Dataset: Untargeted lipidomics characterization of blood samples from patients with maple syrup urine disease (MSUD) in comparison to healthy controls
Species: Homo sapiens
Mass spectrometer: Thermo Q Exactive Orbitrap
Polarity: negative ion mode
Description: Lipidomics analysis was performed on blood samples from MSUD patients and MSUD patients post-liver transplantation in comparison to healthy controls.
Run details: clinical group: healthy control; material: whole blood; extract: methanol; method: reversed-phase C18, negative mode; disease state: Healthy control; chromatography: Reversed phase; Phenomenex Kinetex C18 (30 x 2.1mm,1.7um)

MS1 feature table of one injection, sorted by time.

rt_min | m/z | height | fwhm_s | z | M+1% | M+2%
2.97 | 924.4535 | 4.1e4 | 3 | - | - | -
2.97 | 625.3993 | 3.6e4 | 10 | - | - | -
2.97 | 890.5049 | 3.3e4 | 2 | - | - | -
2.97 | 475.3817 | 3.3e4 | 4 | - | - | -
2.97 | 496.7718 | 3.0e4 | 3 | - | - | -
2.97 | 245.1392 | 2.5e4 | 15 | - | - | -
2.98 | 325.3112 | 2.2e5 | 4 | 1 | 28 | -
2.98 | 1126.0548 | 1.3e5 | 3 | - | - | -
2.98 | 496.2702 | 1.1e5 | 4 | - | - | -
2.98 | 984.6354 | 8.4e4 | 4 | 1 | 61 | -
2.98 | 521.3835 | 7.8e4 | 3 | 1 | 43 | -
2.98 | 520.3932 | 6.9e4 | 7 | - | - | -
2.98 | 783.5672 | 6.6e4 | 4 | - | - | -
2.98 | 365.1641 | 5.6e4 | 21 | - | - | -
2.98 | 884.6016 | 5.6e4 | 7 | - | - | -
2.98 | 352.3303 | 4.9e4 | 4 | - | - | -
2.98 | 820.5139 | 4.8e4 | 2 | - | - | -
2.98 | 299.1492 | 4.7e4 | 19 | - | - | -
2.98 | 240.0587 | 4.3e4 | 4 | - | - | -
2.98 | 747.5088 | 3.9e4 | 2 | - | - | -
2.98 | 150.0007 | 3.7e4 | 49 | - | - | -
2.98 | 451.2916 | 3.1e4 | 9 | - | - | -
2.98 | 867.5383 | 3.1e4 | 2 | - | - | -
2.98 | 213.0763 | 3.1e4 | 28 | - | - | -
2.98 | 241.0562 | 2.7e4 | 2 | - | - | -
2.98 | 215.1647 | 2.7e4 | 5 | - | - | -
2.98 | 509.3618 | 8.1e4 | 11 | 1 | 32 | 46
2.98 | 573.4886 | 7.1e4 | 5 | 1 | 45 | -
2.98 | 221.0661 | 5.5e4 | 94 | - | - | -
2.98 | 224.0272 | 5.1e4 | 17 | - | - | -
2.98 | 212.1286 | 4.0e4 | 13 | - | - | -
2.98 | 229.1441 | 3.6e4 | 12 | - | - | -
2.98 | 221.0813 | 3.5e4 | 34 | - | - | -
2.98 | 277.1841 | 2.9e4 | 19 | - | - | -
2.98 | 428.8738 | 2.8e4 | 3 | - | - | -
2.98 | 217.1077 | 2.5e4 | 10 | - | - | -
2.98 | 315.1450 | 2.4e4 | 18 | - | - | -
2.98 | 301.1658 | 2.4e4 | 19 | - | - | -
2.98 | 765.5266 | 2.2e4 | 6 | - | - | -
3.00 | 847.5342 | 2.2e5 | 2 | 1 | 57 | -
3.00 | 709.5049 | 1.8e5 | 2 | 1 | 57 | 39
3.00 | 561.4891 | 1.8e5 | 5 | 1 | 44 | -
3.00 | 645.4499 | 1.6e5 | 3 | 1 | 43 | -
3.00 | 843.5393 | 1.1e5 | 3 | 1 | 43 | -
3.00 | 766.5029 | 9.4e4 | 2 | - | - | -
3.00 | 536.3809 | 8.8e4 | 10 | - | - | -
3.00 | 771.5198 | 8.6e4 | 3 | - | - | -
3.00 | 507.4779 | 7.6e4 | 4 | 1 | 40 | -
3.00 | 389.3423 | 7.2e4 | 4 | - | - | -
3.00 | 306.2003 | 7.1e4 | 20 | - | - | -
3.00 | 642.4563 | 6.3e4 | 2 | - | - | -
3.00 | 241.1805 | 4.7e4 | 34 | - | - | -
3.00 | 169.0860 | 4.5e4 | 34 | - | - | -
3.00 | 791.5072 | 4.0e4 | 2 | - | - | -
3.00 | 271.1186 | 2.8e4 | 28 | - | - | -
3.00 | 595.3727 | 2.4e4 | 3 | - | - | -
3.00 | 822.5292 | 2.3e5 | 3 | 1 | 52 | -
3.00 | 772.5152 | 2.0e5 | 3 | - | - | -
3.00 | 737.5196 | 1.9e5 | 3 | - | - | -
3.00 | 792.5178 | 1.5e5 | 3 | 1 | 45 | -
3.00 | 763.5599 | 1.1e5 | 2 | - | - | -
3.00 | 768.5188 | 9.8e4 | 3 | - | - | -
3.00 | 832.5792 | 8.1e4 | 2 | - | - | -
3.00 | 870.5574 | 8.0e4 | 5 | - | - | -
3.00 | 239.0957 | 5.0e4 | 23 | - | - | -
3.00 | 742.5401 | 4.8e4 | 2 | - | - | -
3.00 | 155.0702 | 3.1e4 | 21 | - | - | -
3.00 | 257.1391 | 2.9e4 | 24 | - | - | -
3.00 | 143.0336 | 2.2e4 | 3 | - | - | -
3.02 | 734.4625 | 2.1e5 | 3 | - | - | -
3.02 | 745.4798 | 8.1e4 | 4 | - | - | -
3.02 | 625.4688 | 6.7e4 | 5 | - | - | -
3.03 | 918.6160 | 1.9e5 | 4 | - | - | -
3.03 | 798.5281 | 1.6e5 | 5 | - | - | -
3.03 | 945.5131 | 1.3e5 | 4 | - | - | -
3.03 | 958.5192 | 1.3e5 | 4 | 2 | 118 | -
3.03 | 450.2963 | 1.2e5 | 9 | - | - | -
3.03 | 377.3424 | 8.3e4 | 6 | - | - | -
3.03 | 227.0921 | 3.7e4 | 20 | - | - | -
3.04 | 1483.0033 | 1.9e5 | 3 | - | - | -
3.04 | 1487.0818 | 1.3e5 | 3 | - | - | -
3.04 | 737.5671 | 6.9e4 | 5 | - | - | -
3.04 | 341.1957 | 5.3e4 | 28 | - | - | -
3.04 | 327.1901 | 4.9e4 | 10 | - | - | -
3.04 | 201.1125 | 3.4e4 | 39 | - | - | -
3.05 | 202.6341 | 2.4e5 | 3 | - | - | -
3.05 | 202.8850 | 1.3e5 | 3 | - | - | -
3.05 | 764.5231 | 5.0e4 | 11 | - | - | -
3.05 | 569.2825 | 4.1e4 | 9 | - | - | -
3.05 | 243.1599 | 2.8e4 | 23 | - | - | -
3.07 | 926.4689 | 2.0e5 | 3 | 1 | 94 | 67
3.07 | 849.5482 | 1.4e5 | 4 | - | - | -
3.07 | 892.5188 | 1.2e5 | 4 | - | - | -
3.07 | 829.5686 | 9.1e4 | 4 | - | - | -
3.07 | 293.1793 | 8.7e4 | 34 | - | - | -
3.07 | 183.0114 | 4.5e4 | 4 | - | - | -
3.07 | 225.1182 | 3.2e4 | 8 | - | - | -
3.08 | 760.4863 | 2.0e5 | 4 | - | - | -
3.08 | 818.5345 | 1.6e5 | 3 | 1 | 64 | -
3.08 | 533.3517 | 1.2e5 | 13 | - | - | -
